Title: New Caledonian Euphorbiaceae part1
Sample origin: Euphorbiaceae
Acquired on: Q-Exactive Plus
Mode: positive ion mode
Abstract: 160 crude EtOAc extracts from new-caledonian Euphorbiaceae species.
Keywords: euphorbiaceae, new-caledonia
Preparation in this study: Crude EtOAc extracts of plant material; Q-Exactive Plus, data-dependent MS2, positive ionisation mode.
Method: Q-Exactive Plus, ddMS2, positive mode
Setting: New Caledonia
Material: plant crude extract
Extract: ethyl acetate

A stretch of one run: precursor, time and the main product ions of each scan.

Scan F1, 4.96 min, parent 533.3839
"Peak m/z","Relative"
"69.0705","34"
"71.0497","23"
"81.0704","25"
"93.0704","18"
"95.0859","51"
"99.0808","16"
"107.0858","32"
"109.1016","82"
"119.0858","39"
"121.1015","75"
"123.1170","35"
"127.1119","50"
"133.1013","36"
"135.1167","39"
"145.1014","32"
"147.1170","41"
"159.1165","27"
"161.1321","31"
"173.1328","18"
"185.1326","18"
"187.1484","49"
"189.1637","52"
"199.1485","21"
"201.1639","17"
"203.1794","28"
"205.1590","18"
"215.1433","17"
"251.1637","100"
"271.2063","19"
"315.2317","16"
"385.3107","19"
"419.3293","18"
"437.3430","33"
"455.3519","77"
"473.3627","34"
"533.3761","18"

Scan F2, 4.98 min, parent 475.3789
"Peak m/z","Relative"
"69.0705","6"
"71.0498","5"
"81.0703","6"
"95.0860","13"
"107.0860","10"
"109.1016","12"
"119.0857","7"
"121.0652","5"
"121.1016","12"
"123.1174","8"
"127.1119","9"
"133.1016","5"
"135.0809","6"
"135.1170","11"
"147.1171","8"
"149.0964","9"
"149.1327","6"
"159.1173","4"
"161.1325","9"
"163.1483","5"
"173.1335","4"
"175.1482","3"
"187.1479","6"
"189.1642","4"
"201.1645","4"
"203.1435","3"
"203.1801","3"
"205.1597","5"
"217.1594","5"
"217.1958","3"
"243.1747","7"
"321.2434","5"
"329.2487","3"
"335.2583","24"
"457.3672","6"
"475.3789","100"

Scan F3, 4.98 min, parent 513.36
"Peak m/z","Relative"
"69.0705","1"
"95.0864","1"
"107.0861","1"
"109.1018","1"
"121.1018","1"
"123.1175","1"
"145.1019","1"
"173.1337","1"
"189.1655","1"
"495.3477","1"
"513.3577","100"

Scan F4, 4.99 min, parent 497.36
"Peak m/z","Relative"
"64.9459","20"
"69.0705","30"
"71.0498","27"
"81.0703","25"
"93.0703","29"
"95.0860","59"
"105.0702","20"
"107.0858","58"
"109.1016","99"
"119.0856","42"
"121.1016","100"
"123.1172","28"
"127.1123","34"
"133.1015","45"
"135.0804","21"
"135.1168","43"
"145.1014","35"
"147.1169","54"
"157.1014","19"
"159.1171","74"
"161.1323","41"
"171.1169","22"
"173.1327","36"
"175.1484","23"
"183.1180","17"
"185.1327","22"
"187.1491","22"
"189.1643","26"
"199.1485","29"
"201.1637","35"
"203.1442","17"
"213.1642","23"
"273.1848","31"
"285.1847","24"
"437.3401","21"
"455.3537","39"

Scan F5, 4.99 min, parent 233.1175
"Peak m/z","Relative"
"121.0649","8"
"135.0803","7"
"145.0653","6"
"145.1014","8"
"159.0808","5"
"163.0755","29"
"163.1119","7"
"173.0963","73"
"174.0994","6"
"177.0555","11"
"177.0912","56"
"182.0729","32"
"187.1122","15"
"191.1069","82"
"192.1106","7"
"197.0963","65"
"198.0999","6"
"205.1225","20"
"215.1069","100"
"216.1102","9"
"233.1173","72"

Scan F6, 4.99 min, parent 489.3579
"Peak m/z","Relative"
"69.0705","22"
"71.0497","28"
"81.0704","38"
"93.0703","25"
"95.0860","82"
"107.0857","57"
"109.1015","100"
"119.0858","45"
"121.1014","84"
"123.1171","34"
"127.1119","30"
"133.1013","46"
"135.0807","20"
"135.1170","71"
"137.0961","46"
"145.1009","21"
"147.1165","41"
"149.1324","32"
"159.1167","37"
"161.1329","37"
"171.1168","19"
"173.1327","22"
"175.1484","26"
"185.1324","25"
"187.1479","31"
"189.1637","36"
"201.1275","19"
"201.1638","19"
"203.1438","19"
"203.1795","22"
"215.1433","30"
"231.1386","26"
"233.1535","30"
"453.3386","37"
"471.3493","47"
"489.3595","26"

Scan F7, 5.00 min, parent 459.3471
"Peak m/z","Relative"
"69.0704","19"
"71.0498","13"
"81.0704","50"
"83.0860","21"
"93.0703","28"
"95.0859","100"
"97.1015","14"
"99.0809","14"
"105.0700","20"
"107.0858","64"
"109.1014","87"
"119.0857","51"
"121.1013","71"
"123.1170","57"
"133.1013","57"
"135.1169","77"
"137.1325","30"
"145.1009","21"
"147.1169","47"
"149.1324","54"
"151.1118","70"
"159.1171","22"
"161.1325","39"
"163.1479","26"
"173.1325","30"
"175.1482","42"
"177.1642","19"
"187.1484","25"
"189.1638","54"
"191.1793","42"
"201.1640","30"
"203.1794","30"
"207.1749","18"
"215.1792","16"
"217.1944","13"
"327.3040","14"

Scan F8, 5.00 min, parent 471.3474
"Peak m/z","Relative"
"64.0216","71"
"69.0706","33"
"71.0496","34"
"81.0703","31"
"93.0703","31"
"95.0859","71"
"105.0699","31"
"107.0859","53"
"109.1014","78"
"119.0856","62"
"121.1013","100"
"123.1169","42"
"127.1119","57"
"133.1010","66"
"135.0804","24"
"135.1168","59"
"145.1012","34"
"147.0803","31"
"147.1169","50"
"159.1172","30"
"161.0961","50"
"161.1324","59"
"171.1172","29"
"173.1323","31"
"175.1480","69"
"185.1326","36"
"187.1485","55"
"189.1638","40"
"203.1431","79"
"205.1593","30"
"215.1431","30"
"233.1528","35"
"249.1483","23"
"435.3253","30"
"453.3378","31"
"471.3481","68"

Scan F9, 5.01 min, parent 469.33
"Peak m/z","Relative"
"63.9194","67"
"67.0548","25"
"69.0705","47"
"81.0704","55"
"93.0704","39"
"95.0859","98"
"105.0701","31"
"107.0857","79"
"109.1015","100"
"119.0857","79"
"121.1013","87"
"123.0806","26"
"123.1168","42"
"127.1118","29"
"133.1013","73"
"135.1168","90"
"137.0961","26"
"145.1013","39"
"147.1167","64"
"149.0962","29"
"149.1323","47"
"157.1013","30"
"159.1169","48"
"161.0958","28"
"161.1325","38"
"171.1170","28"
"173.1326","49"
"175.1479","34"
"187.1116","24"
"187.1478","45"
"189.1636","63"
"201.1632","25"
"203.1438","26"
"205.1582","31"
"231.1378","32"
"451.3232","34"

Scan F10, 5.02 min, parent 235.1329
"Peak m/z","Relative"
"121.0650","6"
"161.0597","100"
"162.0631","7"
"171.1168","38"
"177.1274","5"
"189.1274","15"
"199.1118","6"
"217.1223","25"

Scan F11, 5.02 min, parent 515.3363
"Peak m/z","Relative"
"69.0704","5"
"81.0703","7"
"95.0859","17"
"107.0857","12"
"109.1014","16"
"119.0857","14"
"121.1013","16"
"123.1171","7"
"133.1013","10"
"135.1168","14"
"147.1168","12"
"149.1326","6"
"159.1169","15"
"161.1322","10"
"171.1167","7"
"173.1325","37"
"175.1481","17"
"177.1638","8"
"185.1330","4"
"187.1481","5"
"189.1638","26"
"199.1477","6"
"201.1275","9"
"211.1480","4"
"217.1587","10"
"219.1381","5"
"233.1535","18"
"235.1693","10"
"255.1741","5"
"315.1957","8"
"391.2997","5"
"409.3102","14"
"455.3150","43"
"456.3173","6"
"469.3315","100"
"470.3351","18"

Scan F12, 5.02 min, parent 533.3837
"Peak m/z","Relative"
"69.0704","22"
"81.0704","38"
"83.0861","18"
"93.0704","23"
"95.0859","100"
"107.0859","69"
"109.1014","94"
"119.0856","39"
"121.1014","81"
"123.1170","78"
"127.1117","17"
"133.1013","37"
"135.0803","36"
"135.1167","45"
"145.1011","26"
"147.1169","36"
"149.0961","33"
"149.1325","28"
"159.1168","38"
"161.1324","41"
"163.1485","25"
"171.1165","16"
"173.1327","28"
"175.1482","20"
"187.1480","34"
"189.1638","37"
"199.1480","33"
"201.1639","29"
"203.1429","25"
"203.1793","18"
"205.1587","27"
"217.1588","76"
"437.3420","19"
"439.3231","18"
"455.3506","20"
"533.3862","24"

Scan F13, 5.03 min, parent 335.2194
"Peak m/z","Relative"
"59.0497","7"
"76.0303","5"
"83.0859","5"
"95.0856","5"
"121.1014","5"
"133.1013","5"
"163.1478","5"
"173.9770","4"
"277.9192","5"
"335.2186","100"

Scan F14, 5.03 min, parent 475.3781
"Peak m/z","Relative"
"63.9764","9"
"69.0704","5"
"71.0496","5"
"81.0703","6"
"93.0704","4"
"95.0860","16"
"107.0858","11"
"109.1014","14"
"119.0858","6"
"121.1013","13"
"123.1170","7"
"127.1118","9"
"133.1009","7"
"135.0804","6"
"135.1168","13"
"147.1168","8"
"149.0960","9"
"149.1326","8"
"159.1168","5"
"161.1326","10"
"173.1327","4"
"175.1478","5"
"177.1638","4"
"187.1486","5"
"189.1634","7"
"191.1799","4"
"201.1638","4"
"203.1798","5"
"205.1591","4"
"217.1591","4"
"217.1947","4"
"243.1739","7"
"321.2422","4"
"335.2580","19"
"457.3703","5"
"475.3784","100"

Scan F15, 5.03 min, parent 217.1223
"Peak m/z","Relative"
"105.0702","5"
"143.0853","4"
"161.0596","100"
"161.0959","14"
"162.0631","6"
"171.1167","62"
"172.1200","6"
"189.1273","20"
"199.1117","8"
"217.1224","33"

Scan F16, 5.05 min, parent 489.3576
"Peak m/z","Relative"
"71.0496","16"
"81.0704","30"
"93.0703","20"
"95.0859","77"
"99.0807","15"
"107.0858","41"
"109.1015","78"
"119.0857","35"
"121.1015","50"
"123.1170","39"
"127.1116","25"
"133.1013","36"
"135.1169","50"
"137.0961","100"
"137.1324","17"
"145.1010","18"
"147.1170","41"
"149.0961","18"
"149.1326","39"
"159.1174","19"
"161.1324","26"
"173.1328","26"
"175.1484","19"
"185.1328","16"
"187.1483","20"
"189.1640","21"
"201.1283","20"
"203.1434","18"
"203.1792","19"
"213.1270","19"
"217.1950","16"
"219.1382","24"
"231.1378","89"
"435.3259","27"
"453.3361","41"
"471.3465","18"

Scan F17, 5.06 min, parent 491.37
"Peak m/z","Relative"
"67.0550","18"
"69.0704","29"
"71.0497","18"
"81.0704","34"
"93.0704","23"
"95.0859","92"
"99.0809","17"
"105.0702","17"
"107.0857","50"
"109.1015","100"
"119.0857","44"
"121.1013","63"
"122.1046","18"
"123.1170","47"
"127.1120","26"
"133.1011","53"
"135.1168","75"
"137.0963","51"
"137.1326","18"
"145.1011","33"
"147.1169","59"
"149.1325","39"
"159.1167","39"
"161.1326","37"
"163.1483","18"
"173.1329","31"
"175.1478","15"
"177.1274","20"
"185.1326","20"
"187.1483","30"
"189.1642","24"
"201.1637","21"
"203.1790","36"
"231.1397","10"
"232.1420","25"
"337.2378","40"

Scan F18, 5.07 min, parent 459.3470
"Peak m/z","Relative"
"67.0547","15"
"69.0705","27"
"81.0704","52"
"83.0859","23"
"93.0703","35"
"95.0859","100"
"99.0808","18"
"105.0700","25"
"107.0858","61"
"109.1014","88"
"111.0807","18"
"119.0856","55"
"121.1012","81"
"123.1169","57"
"125.0962","20"
"127.1120","18"
"133.1012","53"
"135.1168","80"
"137.1322","19"
"145.1011","29"
"147.1168","54"
"149.0963","16"
"149.1325","36"
"159.1167","30"
"161.1324","36"
"163.1481","19"
"173.1326","29"
"175.1479","33"
"185.1323","18"
"187.1483","32"
"189.1639","38"
"191.1797","27"
"201.1640","28"
"203.1431","14"
"203.1791","26"
"251.1630","18"

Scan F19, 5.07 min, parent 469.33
"Peak m/z","Relative"
"64.0178","39"
"69.0705","25"
"71.0497","20"
"81.0704","41"
"83.0860","21"
"93.0702","36"
"95.0859","82"
"99.0808","22"
"105.0701","31"
"107.0858","77"
"109.1014","100"
"119.0857","52"
"121.1014","81"
"123.0806","27"
"123.1168","32"
"127.1121","29"
"133.1013","61"
"135.0803","23"
"135.1169","48"
"145.1010","34"
"147.1168","49"
"149.1328","31"
"159.1168","44"
"161.1323","36"
"171.1167","27"
"173.1326","49"
"175.1119","23"
"175.1482","41"
"185.1323","27"
"187.1479","37"
"189.1638","35"
"201.1277","33"
"201.1639","29"
"203.1436","21"
"451.3242","33"
"469.3282","40"

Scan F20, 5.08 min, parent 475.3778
"Peak m/z","Relative"
"69.0705","14"
"71.0498","18"
"81.0702","15"
"93.0703","13"
"95.0859","47"
"105.0702","11"
"107.0858","38"
"109.1014","44"
"115.0757","14"
"119.0857","27"
"121.1013","47"
"123.1169","23"
"127.1119","26"
"133.1013","30"
"135.1169","35"
"145.1012","14"
"147.1167","26"
"149.1324","22"
"159.1167","21"
"161.1324","26"
"163.1481","11"
"173.1327","22"
"175.1480","18"
"177.1643","11"
"187.1485","18"
"189.1637","28"
"191.1797","11"
"201.1634","17"
"203.1800","12"
"205.1592","13"
"213.1641","13"
"255.2098","19"
"335.2575","21"
"439.3596","15"
"457.3673","12"
"475.3785","100"

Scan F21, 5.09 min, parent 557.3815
"Peak m/z","Relative"
"63.9414","17"
"474.3643","7"
"479.3499","33"
"480.3518","10"
"497.3607","100"
"498.3637","19"
"557.3854","25"

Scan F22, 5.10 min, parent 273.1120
"Peak m/z","Relative"
"55.0549","3"
"83.0496","7"
"159.0801","2"
"167.0852","2"
"171.0437","4"
"183.1165","6"
"185.0596","2"
"185.0961","4"
"195.0804","3"
"196.0881","18"
"199.0752","3"
"199.1114","4"
"203.0701","39"
"204.0736","2"
"211.1111","2"
"213.0907","7"
"217.0497","25"
"217.0853","25"
"218.0893","2"
"223.0752","29"
"224.0790","2"
"227.1064","7"
"231.1015","6"
"241.0856","11"
"245.1164","3"
"255.1013","24"
"256.1044","2"
"273.1118","100"

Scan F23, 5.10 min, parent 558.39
"Peak m/z","Relative"
"64.0770","20"
"479.3506","40"
"480.3535","19"
"497.3613","100"
"498.3640","56"
"499.3615","6"
"558.3888","20"

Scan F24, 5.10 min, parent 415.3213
"Peak m/z","Relative"
"69.0706","12"
"81.0704","23"
"83.0860","10"
"93.0703","20"
"95.0860","51"
"99.0446","12"
"105.0703","26"
"107.0859","56"
"109.1015","42"
"119.0858","56"
"121.1015","52"
"123.1170","16"
"133.1014","43"
"135.1169","50"
"137.1324","9"
"145.1012","20"
"147.1169","79"
"149.1328","21"
"159.1168","15"
"161.1327","35"
"163.1481","11"
"171.1174","9"
"173.1327","11"
"175.1120","11"
"175.1485","15"
"189.1276","23"
"189.1641","22"
"191.1795","100"
"192.1826","9"
"193.1226","11"
"195.1379","10"
"201.1637","15"
"203.1796","24"
"207.1384","23"
"217.1951","16"
"231.2110","8"

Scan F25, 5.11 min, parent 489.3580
"Peak m/z","Relative"
"63.8955","43"
"69.0705","21"
"71.0497","21"
"81.0704","31"
"83.0496","29"
"93.0705","23"
"95.0859","85"
"99.0444","59"
"105.0700","14"
"107.0859","41"
"109.0648","13"
"109.1015","100"
"119.0857","27"
"121.1013","60"
"123.1170","33"
"127.1117","21"
"133.1012","32"
"135.1169","36"
"137.0962","71"
"145.1013","17"
"147.1167","34"
"149.1326","23"
"159.1168","25"
"161.1323","26"
"165.0911","18"
"173.1323","23"
"175.1481","25"
"187.1482","15"
"189.1637","17"
"201.1636","15"
"203.1793","15"
"215.1430","43"
"233.1538","24"
"349.2379","15"
"399.2893","13"
"471.3467","18"

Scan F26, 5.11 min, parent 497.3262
"Peak m/z","Relative"
"69.0704","17"
"93.0701","23"
"95.0860","41"
"107.0858","39"
"109.1015","41"
"119.0859","32"
"121.1013","35"
"123.1169","17"
"133.1014","36"
"135.1172","19"
"145.1012","22"
"147.1170","39"
"149.1324","16"
"159.1163","37"
"161.1327","28"
"163.1480","26"
"171.1168","88"
"173.1322","61"
"175.1480","16"
"185.1323","100"
"187.1116","16"
"187.1483","51"
"189.1641","17"
"197.1323","16"
"199.1484","33"
"201.1640","31"
"205.1585","27"
"211.1480","18"
"213.1636","31"
"225.1638","20"
"231.1387","16"
"239.1795","23"
"285.1852","37"
"391.3000","67"
"451.3207","49"
"479.3488","22"

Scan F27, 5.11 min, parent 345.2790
"Peak m/z","Relative"
"57.0705","9"
"67.0548","7"
"69.0705","23"
"81.0704","70"
"83.0859","15"
"93.0703","18"
"95.0859","100"
"97.1017","9"
"105.0700","10"
"107.0859","30"
"109.1014","57"
"119.0859","14"
"121.1013","32"
"123.1170","47"
"133.1013","14"
"135.1168","32"
"137.1325","63"
"139.0754","7"
"147.1167","26"
"149.1324","26"
"151.1481","10"
"161.1327","30"
"163.1477","20"
"173.1323","12"
"175.1482","19"
"177.1635","12"
"187.1480","8"
"189.1275","10"
"189.1635","12"
"191.1795","11"
"193.1224","12"
"203.1786","8"
"299.2733","23"
"309.2575","17"
"327.2679","17"
"345.2790","11"

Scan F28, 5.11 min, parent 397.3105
"Peak m/z","Relative"
"69.0705","26"
"81.0704","46"
"83.0860","17"
"93.0703","38"
"95.0860","100"
"105.0702","41"
"107.0859","90"
"109.1014","66"
"119.0857","58"
"121.1013","75"
"123.1170","32"
"131.0859","15"
"133.1013","70"
"135.1169","75"
"137.1324","19"
"145.1012","56"
"147.1169","100"
"149.1325","34"
"157.1013","16"
"159.1168","63"
"161.1324","49"
"163.1483","16"
"171.1165","23"
"173.1324","24"
"175.1119","23"
"175.1484","26"
"187.1481","27"
"189.1275","30"
"189.1637","57"
"191.1794","74"
"193.1224","15"
"201.1639","35"
"203.1794","38"
"207.1380","25"
"229.1956","15"
"397.3113","80"

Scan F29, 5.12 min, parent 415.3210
"Peak m/z","Relative"
"69.0704","14"
"81.0703","28"
"83.0859","9"
"93.0702","23"
"95.0858","62"
"99.0444","11"
"105.0700","28"
"107.0857","65"
"109.1014","46"
"119.0856","51"
"121.1012","53"
"123.1169","18"
"133.1011","46"
"135.1167","55"
"137.1324","10"
"145.1010","22"
"147.1167","83"
"148.1201","13"
"149.0959","11"
"149.1323","23"
"159.1168","20"
"161.1323","33"
"163.1479","14"
"171.1166","10"
"175.1117","13"
"175.1481","15"
"189.1274","29"
"189.1634","21"
"191.1792","100"
"192.1827","24"
"193.1221","12"
"201.1632","13"
"203.1793","22"
"207.1378","24"
"217.1946","16"
"231.2108","9"

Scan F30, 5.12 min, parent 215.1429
"Peak m/z","Relative"
"121.0649","4"
"129.0700","8"
"135.0805","5"
"142.0777","21"
"145.1010","24"
"155.0854","7"
"157.1012","10"
"158.0725","9"
"159.0803","24"
"159.1164","6"
"160.0880","6"
"161.0960","5"
"173.0960","100"
"174.0996","9"
"175.1115","12"
"186.1038","10"
"187.1117","14"
"187.1479","7"
"200.1193","6"
"215.1429","61"

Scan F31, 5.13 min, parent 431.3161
"Peak m/z","Relative"
"55.0550","23"
"81.0704","28"
"83.0860","21"
"95.0859","100"
"107.0858","31"
"109.1014","54"
"111.0808","32"
"119.0857","23"
"121.1013","40"
"123.1170","96"
"133.1012","36"
"135.0806","48"
"135.1169","54"
"145.1011","17"
"147.1168","26"
"149.0961","44"
"149.1325","28"
"159.1168","35"
"161.1324","23"
"173.1326","33"
"175.1481","18"
"177.1275","56"
"185.1324","22"
"187.1480","21"
"189.1639","26"
"191.1427","19"
"195.1380","58"
"199.1483","30"
"201.1639","18"
"203.1432","24"
"205.1588","16"
"217.1589","46"
"343.2273","23"
"395.2946","23"
"413.3049","52"
"431.3169","16"

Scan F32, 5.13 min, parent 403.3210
"Peak m/z","Relative"
"64.0338","8"
"67.0548","12"
"71.0498","23"
"81.0704","18"
"85.0290","18"
"87.0446","26"
"93.0704","11"
"95.0495","15"
"95.0860","43"
"105.0702","11"
"107.0858","24"
"109.1015","38"
"113.0600","100"
"119.0858","26"
"121.1014","27"
"123.1171","15"
"131.0856","9"
"133.1013","24"
"135.1169","29"
"137.1325","8"
"145.1014","17"
"147.1169","24"
"149.1328","16"
"159.1171","24"
"161.1325","18"
"163.1482","19"
"173.1325","9"
"177.1640","8"
"187.1481","12"
"189.1638","28"
"191.1795","33"
"201.1640","11"
"203.1797","12"
"207.1747","15"
"367.2998","11"
"385.3099","9"

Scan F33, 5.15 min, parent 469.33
"Peak m/z","Relative"
"69.0707","14"
"71.0498","16"
"81.0705","29"
"93.0705","14"
"95.0861","44"
"105.0703","25"
"107.0860","33"
"109.1017","41"
"119.0859","35"
"121.1015","35"
"123.1172","24"
"127.1119","12"
"131.0857","12"
"133.1015","36"
"135.0808","12"
"135.1171","32"
"145.1012","20"
"147.1171","37"
"149.1326","20"
"157.1013","11"
"159.1170","26"
"161.1327","28"
"163.1488","13"
"171.1173","22"
"173.1326","36"
"175.1129","15"
"175.1484","100"
"176.1518","12"
"185.1328","17"
"187.1486","27"
"189.1645","25"
"199.1123","11"
"203.1432","14"
"269.1542","11"
"409.3139","12"
"451.3223","18"

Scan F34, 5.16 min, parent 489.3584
"Peak m/z","Relative"
"64.0788","23"
"67.0548","10"
"69.0706","10"
"71.0499","14"
"81.0707","21"
"83.0498","35"
"83.0861","11"
"93.0704","18"
"95.0861","63"
"97.0655","11"
"99.0446","77"
"107.0860","34"
"109.1017","74"
"119.0861","32"
"121.1016","46"
"123.0810","9"
"123.1172","19"
"127.1123","14"
"133.1014","25"
"135.0808","10"
"135.1172","33"
"137.0964","100"
"145.1012","10"
"147.1172","23"
"149.1325","19"
"155.1070","15"
"159.1170","10"
"161.1331","20"
"171.1173","10"
"173.1328","15"
"175.1486","11"
"187.1486","17"
"189.1639","23"
"231.1379","16"
"233.1539","10"
"453.3397","11"

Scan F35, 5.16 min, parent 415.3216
"Peak m/z","Relative"
"55.0551","9"
"65.0670","15"
"69.0706","14"
"81.0705","27"
"83.0863","11"
"93.0705","24"
"95.0860","66"
"105.0703","26"
"107.0860","63"
"109.1016","34"
"119.0860","48"
"121.1016","57"
"123.1170","18"
"133.1015","49"
"135.1171","58"
"145.1017","26"
"147.1171","71"
"149.0964","12"
"149.1328","23"
"159.1172","19"
"161.1326","39"
"163.1485","13"
"171.1173","13"
"173.1331","10"
"175.1124","11"
"175.1483","15"
"179.1073","9"
"189.1278","27"
"189.1641","28"
"191.1798","100"
"193.1226","17"
"201.1641","17"
"203.1799","23"
"207.1383","31"
"217.1956","19"
"397.2695","28"

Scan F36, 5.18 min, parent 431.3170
"Peak m/z","Relative"
"55.0551","21"
"64.0159","28"
"81.0705","36"
"83.0862","23"
"93.0702","19"
"95.0861","100"
"107.0860","42"
"109.1016","51"
"111.0808","34"
"119.0858","19"
"121.1015","45"
"123.1171","87"
"133.1010","30"
"135.0808","41"
"135.1171","60"
"145.1014","19"
"147.1170","30"
"149.0963","37"
"149.1324","34"
"159.1172","28"
"161.1324","26"
"173.1331","27"
"175.1479","23"
"177.1278","43"
"187.1482","20"
"189.1641","33"
"191.1432","19"
"191.1798","24"
"195.1382","36"
"199.1480","28"
"201.1639","20"
"203.1435","20"
"217.1588","47"
"343.2264","18"
"395.2959","22"
"413.3058","38"

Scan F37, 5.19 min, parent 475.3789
"Peak m/z","Relative"
"64.0168","78"
"69.0705","28"
"71.0499","35"
"81.0705","39"
"95.0860","100"
"105.0702","23"
"107.0858","60"
"109.1014","100"
"119.0857","42"
"121.1014","89"
"123.1170","55"
"127.1121","44"
"133.1014","59"
"135.1168","54"
"145.1014","31"
"147.1170","60"
"149.0961","95"
"149.1328","46"
"159.1171","44"
"161.1322","50"
"163.1484","33"
"173.1325","56"
"175.1480","39"
"187.1479","53"
"189.1638","69"
"191.1795","36"
"199.1481","40"
"201.1639","39"
"203.1798","35"
"207.1750","35"
"215.1797","30"
"217.1591","25"
"255.2104","24"
"421.3471","43"
"439.3563","30"
"475.3798","40"

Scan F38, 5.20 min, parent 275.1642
"Peak m/z","Relative"
"55.0550","34"
"57.0341","12"
"67.0549","14"
"69.0704","9"
"81.0704","16"
"83.0860","6"
"95.0860","26"
"97.1015","5"
"105.0700","5"
"107.0856","7"
"133.1014","5"
"135.0807","5"
"137.0598","30"
"147.1169","5"
"149.0957","6"
"151.0750","8"
"163.0753","73"
"165.0546","5"
"175.0755","25"
"177.0557","11"
"177.0910","100"
"178.0626","10"
"178.0940","8"
"179.0705","13"
"187.0754","19"
"189.0908","14"
"191.0703","40"
"191.1067","20"
"192.0777","13"
"193.0861","5"
"201.0912","9"
"203.1069","6"
"205.0859","16"
"215.1068","9"
"257.1532","8"
"275.1642","35"

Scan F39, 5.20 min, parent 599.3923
"Peak m/z","Relative"
"479.3512","6"
"521.3604","52"
"522.3619","8"
"539.3714","100"
"540.3744","19"

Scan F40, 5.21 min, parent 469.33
"Peak m/z","Relative"
"69.0704","6"
"71.0497","6"
"81.0705","11"
"93.0705","6"
"95.0860","14"
"105.0703","6"
"107.0859","13"
"109.0653","4"
"109.1015","14"
"119.0859","11"
"121.1016","16"
"123.1171","15"
"127.1122","5"
"133.1011","10"
"135.0811","5"
"135.1172","9"
"145.1010","7"
"147.1170","11"
"149.1329","4"
"159.1173","9"
"161.0967","5"
"161.1329","8"
"173.1326","9"
"175.1120","6"
"175.1486","9"
"187.1483","10"
"189.1636","8"
"201.1646","4"
"203.1436","7"
"205.1588","9"
"229.1589","5"
"433.3094","6"
"441.2950","14"
"451.3221","23"
"452.3276","5"
"469.3330","100"
